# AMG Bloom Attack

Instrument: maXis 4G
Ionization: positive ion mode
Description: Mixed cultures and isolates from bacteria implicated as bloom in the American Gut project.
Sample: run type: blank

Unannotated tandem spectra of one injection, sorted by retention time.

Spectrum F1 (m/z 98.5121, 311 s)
• 86.878,6
• 87.001,31
• 88.003,8
• 88.021,12
• 96.008,100
• 97.008,19

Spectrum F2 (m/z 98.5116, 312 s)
• 77.998,9
• 87.003,13
• 88.010,9
• 88.022,23
• 95.008,6
• 96.010,100
• 96.078,4
• 97.008,21

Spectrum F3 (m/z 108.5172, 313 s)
• 86.121,15
• 87.004,100
• 95.010,23
• 96.009,72
• 97.132,14
• 98.013,33
• 99.943,8
• 105.012,16
• 106.015,21

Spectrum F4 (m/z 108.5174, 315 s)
• 84.886,5
• 85.006,5
• 85.103,7
• 86.006,11
• 87.003,34
• 88.984,8
• 95.015,6
• 96.009,100
• 98.016,23
• 104.019,11
• 106.014,16

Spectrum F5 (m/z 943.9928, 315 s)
• 169.976,12
• 185.044,10
• 226.114,12
• 253.164,15
• 297.071,11
• 302.884,11
• 304.140,11
• 318.861,12
• 325.841,14
• 359.794,10
• 377.042,11
• 401.180,10
• 402.996,11
• 409.795,13
• 425.211,12
• 435.287,13
• 439.481,10
• 443.915,9
• 452.487,19
• 469.918,11
• 496.786,15
• 503.020,12
• 531.439,10
• 541.762,20
• 559.003,9
• 581.725,10
• 614.087,12
• 618.026,10
• 678.716,9
• 832.050,19
• 839.549,9
• 897.993,9
• 903.839,18
• 920.748,21
• 939.884,9
• 943.993,100

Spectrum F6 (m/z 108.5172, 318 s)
• 86.007,13
• 87.004,37
• 90.892,6
• 90.946,12
• 95.010,28
• 96.010,100
• 97.029,14
• 98.011,15
• 104.015,16
• 105.015,8
• 106.011,12
• 106.993,5

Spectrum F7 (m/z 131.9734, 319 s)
• 86.097,85
• 88.008,44
• 88.985,56
• 90.903,26
• 98.009,35
• 106.013,100
• 108.957,32
• 109.019,52
• 111.017,58
• 115.964,47
• 117.958,37
• 118.967,32
• 121.025,45
• 121.972,61
• 122.038,52
• 131.971,19

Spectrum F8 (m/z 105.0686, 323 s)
• 96.009,11
• 97.009,7
• 101.012,7
• 102.023,8
• 105.068,100

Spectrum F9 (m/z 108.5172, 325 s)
• 77.996,7
• 85.007,6
• 86.003,14
• 87.002,23
• 90.899,5
• 90.941,4
• 95.010,6
• 95.032,6
• 95.890,8
• 96.008,100
• 97.009,11
• 98.012,14

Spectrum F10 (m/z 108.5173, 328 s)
• 87.000,26
• 89.050,14
• 90.949,12
• 95.009,17
• 96.009,100
• 97.026,21
• 98.017,15
• 103.997,12
• 105.000,6
• 105.014,12
• 106.013,27

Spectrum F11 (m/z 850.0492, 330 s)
• 128.172,4
• 180.971,4
• 212.905,6
• 212.923,3
• 227.933,3
• 233.982,4
• 234.947,5
• 238.961,4
• 245.937,20
• 246.927,7
• 266.929,5
• 271.929,4
• 277.954,4
• 299.939,5
• 315.933,4
• 338.219,4
• 348.957,4
• 355.134,4
• 368.829,5
• 480.964,5
• 520.692,5
• 532.774,5
• 543.967,3
• 566.956,4
• 654.958,4
• 660.891,4
• 675.987,13
• 676.974,5
• 701.800,4
• 723.275,4
• 807.884,4
• 808.001,100
• 809.001,26
• 809.989,5
• 843.070,5
• 850.039,13

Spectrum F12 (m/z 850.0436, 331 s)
• 113.992,6
• 151.917,6
• 175.987,8
• 178.136,6
• 184.962,6
• 185.946,7
• 203.046,6
• 212.918,9
• 227.927,13
• 231.928,6
• 236.964,8
• 245.934,12
• 246.259,6
• 246.918,20
• 266.917,7
• 299.941,6
• 319.934,6
• 340.929,6
• 359.947,10
• 451.956,11
• 451.995,6
• 459.863,6
• 473.850,6
• 563.944,6
• 578.203,6
• 630.635,6
• 655.940,6
• 655.969,7
• 658.779,8
• 675.982,9
• 738.027,6
• 807.932,16
• 808.000,100
• 808.087,8
• 809.007,17
• 844.390,6

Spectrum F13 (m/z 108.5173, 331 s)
• 84.919,17
• 86.006,32
• 87.002,78
• 90.903,11
• 95.011,13
• 95.029,12
• 96.008,100
• 97.001,27
• 98.015,33
• 104.021,13
• 105.015,15

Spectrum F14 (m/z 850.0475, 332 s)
• 153.994,5
• 179.144,5
• 185.942,9
• 201.961,8
• 206.015,5
• 229.910,5
• 243.958,4
• 245.008,5
• 245.933,13
• 246.923,12
• 250.940,6
• 251.915,5
• 254.969,7
• 273.932,6
• 289.943,4
• 315.957,4
• 317.942,8
• 318.853,5
• 339.948,8
• 357.955,5
• 425.219,4
• 451.917,6
• 465.238,5
• 472.945,4
• 543.971,5
• 655.969,5
• 675.976,9
• 676.999,7
• 680.731,4
• 695.954,6
• 765.512,6
• 775.571,5
• 808.001,100
• 809.002,26
• 828.616,5
• 850.044,22

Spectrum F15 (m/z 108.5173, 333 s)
• 77.000,11
• 87.003,41
• 95.995,16
• 96.011,100
• 105.007,9
• 106.014,12
• 107.010,13

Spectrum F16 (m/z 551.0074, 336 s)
• 95.010,45
• 108.963,18
• 115.965,100
• 117.960,25
• 133.976,42
• 135.971,26
• 151.979,44
• 214.110,17
• 234.127,16
• 244.918,16
• 247.937,21
• 250.918,16
• 321.939,31
• 328.965,17
• 376.000,23
• 424.998,29
• 431.485,29
• 442.495,29
• 470.978,17
• 480.998,21
• 482.498,21
• 489.010,17
• 506.478,18
• 510.191,18
• 519.004,17
• 527.002,19
• 527.492,28
• 527.992,68
• 528.493,25
• 528.755,18
• 528.990,23
• 537.000,85
• 537.506,16
• 537.998,36
• 538.490,20
• 539.513,18

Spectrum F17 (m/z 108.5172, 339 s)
• 78.999,21
• 86.008,22
• 87.004,100
• 88.003,17
• 88.019,24
• 90.902,21
• 95.011,44
• 96.010,88
• 97.011,14
• 97.029,36
• 98.014,44
• 105.014,69
• 105.986,7
• 106.014,35
• 106.126,10
• 107.016,88

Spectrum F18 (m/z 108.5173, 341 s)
• 87.005,70
• 95.010,49
• 96.010,100
• 98.014,10
• 99.928,12
• 99.961,6
• 105.005,12

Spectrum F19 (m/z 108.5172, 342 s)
• 87.005,73
• 95.013,27
• 96.009,100
• 97.009,43
• 98.015,36
• 105.014,11
• 106.013,11

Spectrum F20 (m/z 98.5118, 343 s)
• 87.005,68
• 87.944,9
• 88.005,25
• 88.023,7
• 95.012,11
• 95.986,13
• 96.008,100
• 97.009,94

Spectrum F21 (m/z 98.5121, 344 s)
• 84.004,13
• 84.945,8
• 87.005,44
• 87.085,15
• 88.002,7
• 96.008,85
• 97.010,100

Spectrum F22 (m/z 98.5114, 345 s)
• 74.940,5
• 86.004,9
• 87.005,27
• 88.002,19
• 90.945,10
• 96.010,100
• 96.073,5
• 97.010,58

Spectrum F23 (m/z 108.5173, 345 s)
• 86.007,17
• 87.004,100
• 92.050,9
• 95.010,16
• 96.009,94
• 97.009,6
• 98.015,7
• 99.948,9
• 104.008,8
• 105.015,24
• 106.014,15

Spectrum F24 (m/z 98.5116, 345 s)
• 87.005,47
• 88.022,17
• 95.008,11
• 96.010,85
• 97.009,100

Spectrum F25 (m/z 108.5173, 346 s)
• 87.006,61
• 95.012,23
• 96.007,100
• 97.010,18
• 98.013,33
• 105.008,33

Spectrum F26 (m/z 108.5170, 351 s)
• 87.004,100
• 95.012,27
• 96.009,100
• 98.009,8
• 104.014,13
• 105.013,25

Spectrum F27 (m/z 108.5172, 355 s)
• 77.998,12
• 85.006,10
• 87.005,38
• 95.014,12
• 96.010,100
• 97.028,18
• 97.859,9
• 98.013,18
• 104.017,11
• 105.014,10
• 106.016,28

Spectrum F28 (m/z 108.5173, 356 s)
• 86.002,11
• 87.004,11
• 90.906,9
• 95.012,23
• 96.009,100
• 96.111,16
• 97.012,12
• 105.014,33

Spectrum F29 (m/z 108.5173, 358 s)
• 87.005,8
• 90.950,6
• 96.009,100
• 97.011,22
• 99.944,8
• 105.013,4

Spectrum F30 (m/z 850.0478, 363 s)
• 86.100,5
• 152.986,4
• 185.934,4
• 198.957,4
• 207.953,5
• 225.926,3
• 227.961,4
• 233.854,3
• 243.939,5
• 245.937,11
• 280.035,4
• 299.923,4
• 328.042,3
• 332.011,3
• 338.788,4
• 345.200,3
• 354.791,5
• 359.958,5
• 388.741,3
• 443.123,4
• 471.953,5
• 527.165,4
• 555.642,3
• 556.956,4
• 563.952,9
• 567.167,3
• 632.393,4
• 635.967,5
• 656.000,9
• 675.986,19
• 765.955,3
• 799.295,3
• 807.999,100
• 809.004,18
• 835.149,4
• 850.050,16

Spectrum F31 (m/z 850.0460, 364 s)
• 126.020,4
• 175.989,10
• 189.004,4
• 190.947,5
• 215.964,4
• 240.890,4
• 245.944,11
• 253.973,4
• 266.918,4
• 274.977,5
• 276.955,4
• 303.828,4
• 337.104,5
• 352.214,4
• 428.917,6
• 431.951,6
• 432.693,5
• 440.019,4
• 447.084,4
• 458.825,5
• 542.686,4
• 563.965,7
• 583.971,6
• 600.608,4
• 620.016,4
• 659.620,4
• 675.984,11
• 676.981,4
• 694.037,5
• 696.010,5
• 750.946,5
• 808.009,100
• 808.990,14
• 809.030,9
• 810.006,8
• 850.046,20

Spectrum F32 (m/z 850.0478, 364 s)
• 120.062,4
• 153.001,4
• 166.977,5
• 173.003,5
• 197.134,4
• 201.968,4
• 233.127,5
• 234.979,4
• 235.978,4
• 243.946,10
• 245.936,16
• 263.902,7
• 266.938,10
• 271.928,4
• 279.881,4
• 287.972,4
• 313.072,5
• 319.936,10
• 345.989,4
• 359.957,6
• 441.722,4
• 540.361,4
• 543.955,5
• 563.965,5
• 583.990,5
• 635.963,4
• 675.880,4
• 675.973,9
• 676.023,4
• 683.965,7
• 691.714,4
• 782.567,5
• 787.991,4
• 808.004,100
• 809.001,19
• 850.037,14

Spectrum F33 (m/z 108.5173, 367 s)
• 87.002,35
• 89.951,7
• 90.949,7
• 95.005,12
• 96.009,100
• 97.010,10
• 98.015,12
• 105.017,14
• 106.012,16
• 106.033,8

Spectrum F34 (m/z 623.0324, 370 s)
• 183.953,16
• 185.950,16
• 212.917,21
• 225.929,21
• 241.949,15
• 242.932,12
• 243.936,14
• 245.936,88
• 246.928,33
• 247.931,41
• 263.944,15
• 265.945,26
• 267.938,25
• 269.937,12
• 285.962,22
• 287.944,28
• 289.939,18
• 308.940,14
• 309.958,14
• 329.959,24
• 331.956,39
• 351.957,14
• 352.946,22
• 373.963,16
• 393.966,39
• 411.982,22
• 413.977,26
• 414.989,16
• 455.988,17
• 457.981,13
• 476.010,20
• 477.989,17
• 478.959,14
• 540.003,30
• 558.023,29
• 623.032,100

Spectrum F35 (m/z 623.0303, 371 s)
• 164.964,16
• 182.971,28
• 185.951,28
• 191.960,15
• 204.975,16
• 208.962,14
• 210.920,20
• 212.916,25
• 232.917,15
• 243.938,65
• 245.938,82
• 246.922,57
• 247.930,43
• 248.918,14
• 263.951,15
• 265.941,24
• 267.939,19
• 269.935,20
• 285.957,17
• 286.938,22
• 287.949,30
• 289.943,18
• 309.958,25
• 331.948,25
• 332.939,14
• 351.958,23
• 371.964,15
• 393.964,29
• 393.983,31
• 413.974,51
• 455.995,44
• 475.996,33
• 477.981,22
• 540.008,44
• 558.012,28
• 623.033,100

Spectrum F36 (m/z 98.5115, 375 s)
• 88.008,21
• 88.028,12
• 88.975,4
• 92.947,7
• 93.005,19
• 95.922,5
• 96.008,44
• 96.927,4
• 97.009,100

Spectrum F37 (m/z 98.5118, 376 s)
• 86.008,4
• 86.923,5
• 87.005,36
• 88.002,11
• 96.009,32
• 97.010,100

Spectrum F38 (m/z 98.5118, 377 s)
• 74.938,8
• 84.941,4
• 87.003,17
• 88.005,20
• 88.023,15
• 89.000,6
• 90.948,4
• 96.011,48
• 97.008,100

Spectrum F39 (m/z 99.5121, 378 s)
• 87.004,12
• 88.007,9
• 92.947,2
• 95.993,4
• 96.009,23
• 97.009,100
• 97.028,15
• 97.872,3
• 98.008,49

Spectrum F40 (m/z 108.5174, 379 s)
• 86.007,30
• 87.004,89
• 87.065,14
• 92.998,8
• 95.009,62
• 96.009,100
• 97.007,12
• 98.011,43
• 100.013,15
• 105.013,6
• 105.933,8
• 106.015,59
• 107.015,37
